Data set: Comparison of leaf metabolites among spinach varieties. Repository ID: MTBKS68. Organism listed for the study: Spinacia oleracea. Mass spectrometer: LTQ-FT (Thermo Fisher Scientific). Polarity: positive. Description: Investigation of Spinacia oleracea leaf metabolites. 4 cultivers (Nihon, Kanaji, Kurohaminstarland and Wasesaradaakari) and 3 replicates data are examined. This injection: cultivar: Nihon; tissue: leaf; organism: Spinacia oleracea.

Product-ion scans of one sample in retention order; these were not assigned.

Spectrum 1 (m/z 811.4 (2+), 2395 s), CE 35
strong (>30%): 680.2 736.7 737.4
medium (5-30%): 666.2 681.0 723.0 788.3 789.1 793.5 1066.4 1164.4 1165.4 1166.4 1222.5
weak (<5%): 738.0 1065.4

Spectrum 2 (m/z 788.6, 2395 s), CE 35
strong (>30%): 487.4 525.6 548.1 680.8 737.1 770.1
medium (5-30%): 319.3 347.1 491.9 502.5 505.6 506.3 523.4 526.6 576.2 600.5 608.5 626.3 627.9 722.9 761.6 767.2

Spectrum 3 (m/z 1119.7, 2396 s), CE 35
strong (>30%): 556.5 801.7 850.3
medium (5-30%): 389.2 606.5 1101.7

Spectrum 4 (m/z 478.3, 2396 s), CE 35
strong (>30%): 337.3 460.2
medium (5-30%): 459.5
weak (<5%): 263.2

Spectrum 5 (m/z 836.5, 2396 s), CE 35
strong (>30%): 558.7 683.5 753.2 754.1 784.7 794.6 804.0 813.5 818.0
medium (5-30%): 345.7 479.2 583.1 599.3 608.6 626.3 639.4 677.0 728.7 745.0 747.2 780.8 818.8

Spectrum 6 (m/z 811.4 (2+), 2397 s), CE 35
strong (>30%): 680.2 736.9
medium (5-30%): 666.4 681.0 722.8 723.5 788.4 793.6 1066.5 1164.7 1165.6 1222.6
weak (<5%): 728.2

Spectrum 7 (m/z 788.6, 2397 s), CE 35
strong (>30%): 504.3 557.1 578.3 603.0 603.6 667.8 690.4 691.1 714.8 727.2 736.9 742.6 748.2 765.1 770.2 779.5
medium (5-30%): 506.6 540.3 626.2 666.9 713.4 752.1

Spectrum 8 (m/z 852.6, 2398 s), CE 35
strong (>30%): 773.2 833.0
medium (5-30%): 315.3 365.6 479.4 592.5 595.4 689.0 690.3 736.1 762.3 784.5 793.7 806.2 816.7

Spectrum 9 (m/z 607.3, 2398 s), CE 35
strong (>30%): 395.2
medium (5-30%): 363.2 396.3

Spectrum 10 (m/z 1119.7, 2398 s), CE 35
strong (>30%): 649.7 773.2 924.5 1038.3 1083.6
medium (5-30%): 460.1 989.1

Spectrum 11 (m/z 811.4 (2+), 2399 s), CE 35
strong (>30%): 680.2 737.0
medium (5-30%): 666.5 681.0 722.8 728.0 736.3 788.3 789.0 793.8 1066.6 1164.5 1165.5 1222.6
weak (<5%): 995.5 1065.5 1166.6

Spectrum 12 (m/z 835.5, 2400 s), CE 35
strong (>30%): 548.3 696.2 696.9 752.9 794.1 802.7 803.6
medium (5-30%): 387.3 472.2 478.3 493.0 553.8 573.6 682.4 687.4 727.2 730.1 744.2 746.4 795.7 808.4 825.8

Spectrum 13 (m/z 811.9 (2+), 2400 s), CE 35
strong (>30%): 680.7 736.7 737.4
medium (5-30%): 665.9 666.8 680.0 681.4 723.3 728.5 789.0 794.4 1066.4 1067.4 1164.6 1165.6 1166.6 1222.5 1223.6
weak (<5%): 793.7

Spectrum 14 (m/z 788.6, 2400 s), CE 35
strong (>30%): 446.4 524.5 525.9 548.2 608.4 723.0 770.5
medium (5-30%): 263.0 286.4 504.1 505.3 506.4 507.7 522.2 538.4 603.3 603.9 611.8 617.2 729.3 740.6 765.4

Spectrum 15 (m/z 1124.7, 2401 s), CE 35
strong (>30%): 1066.5
medium (5-30%): 995.7 1106.6

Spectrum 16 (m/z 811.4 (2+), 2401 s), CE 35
strong (>30%): 680.1 736.4 737.1
medium (5-30%): 665.9 666.6 680.8 722.7 727.9 788.2 788.9 793.1 793.9 1065.5 1066.4 1164.5 1165.5 1166.6 1221.6 1222.5
weak (<5%): 994.5 995.5

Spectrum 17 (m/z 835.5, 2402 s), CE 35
strong (>30%): 696.2 752.9 794.7 803.1
medium (5-30%): 443.3 537.1 548.4 554.0 625.6 682.6 687.5 697.1 739.0 744.0 785.8 789.9 793.8 804.2 812.9 817.6 821.6 825.7

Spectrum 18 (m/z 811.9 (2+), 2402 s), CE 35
strong (>30%): 680.8 737.4
medium (5-30%): 666.1 666.9 680.2 681.5 723.2 728.4 736.2 736.8 788.9 794.1 1066.6 1164.8 1165.6 1166.6 1223.6
weak (<5%): 1067.6 1222.7

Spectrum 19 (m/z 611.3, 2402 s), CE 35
strong (>30%): 397.2 398.2 399.2 449.2 450.2 579.2
medium (5-30%): 195.1 196.1 197.2 236.2 366.3 367.3 368.2 369.3 370.2 436.2 437.2 438.2 448.2 578.4
weak (<5%): 237.3 593.3

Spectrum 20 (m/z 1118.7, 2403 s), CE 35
strong (>30%): 609.3 648.5 752.6 759.0 979.1
medium (5-30%): 1061.6 1101.9

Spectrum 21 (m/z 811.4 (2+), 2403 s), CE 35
strong (>30%): 680.2 736.9
medium (5-30%): 666.5 681.0 722.7 788.5 793.7 1066.4 1164.5 1165.4 1222.6
weak (<5%): 1065.5

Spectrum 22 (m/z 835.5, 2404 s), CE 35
strong (>30%): 673.9 696.2 752.8 753.7 794.1 802.8 803.5 817.9
medium (5-30%): 317.3 505.2 546.3 548.1 571.2 583.7 591.3 602.9 635.0 682.4 691.3 794.9 821.6 825.7

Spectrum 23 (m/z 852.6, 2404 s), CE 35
strong (>30%): 353.6 496.2 504.3 515.2 805.9 824.5
medium (5-30%): 606.3 643.5 646.2 662.2 700.9 792.8 819.2

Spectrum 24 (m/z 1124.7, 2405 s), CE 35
strong (>30%): 1066.5
medium (5-30%): 995.6 1106.6

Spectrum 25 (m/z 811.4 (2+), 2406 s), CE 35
strong (>30%): 680.2 736.8
medium (5-30%): 666.1 680.9 722.8 728.1 737.4 788.5 793.6 1065.4 1066.4 1164.6 1165.5 1166.6 1222.5
weak (<5%): 666.9

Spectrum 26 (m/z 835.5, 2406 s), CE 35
strong (>30%): 752.9 794.4 802.9
medium (5-30%): 380.2 521.2 541.3 548.6 675.6 682.5 696.2 697.3 744.4 803.6 821.1 826.3
weak (<5%): 548.0 579.5 804.6

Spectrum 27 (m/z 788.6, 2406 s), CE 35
strong (>30%): 457.5 491.7 504.0 553.3 563.9 624.0 736.8 750.2 770.1
medium (5-30%): 353.6 401.3 439.2 495.4 504.7 506.4 523.5 577.8 596.2 603.1 651.2 706.7 752.2

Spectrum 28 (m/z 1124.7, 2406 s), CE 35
strong (>30%): 1066.6
medium (5-30%): 995.5 1065.9 1106.6

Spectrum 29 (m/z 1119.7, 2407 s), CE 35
strong (>30%): 689.2 915.3
medium (5-30%): 724.4 730.2

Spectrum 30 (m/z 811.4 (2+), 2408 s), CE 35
strong (>30%): 680.6 736.7
medium (5-30%): 665.8 666.5 679.9 723.0 728.3 737.5 788.3 789.0 793.6 1066.5 1164.5 1165.5 1222.6
weak (<5%): 1065.4 1166.7 1221.6
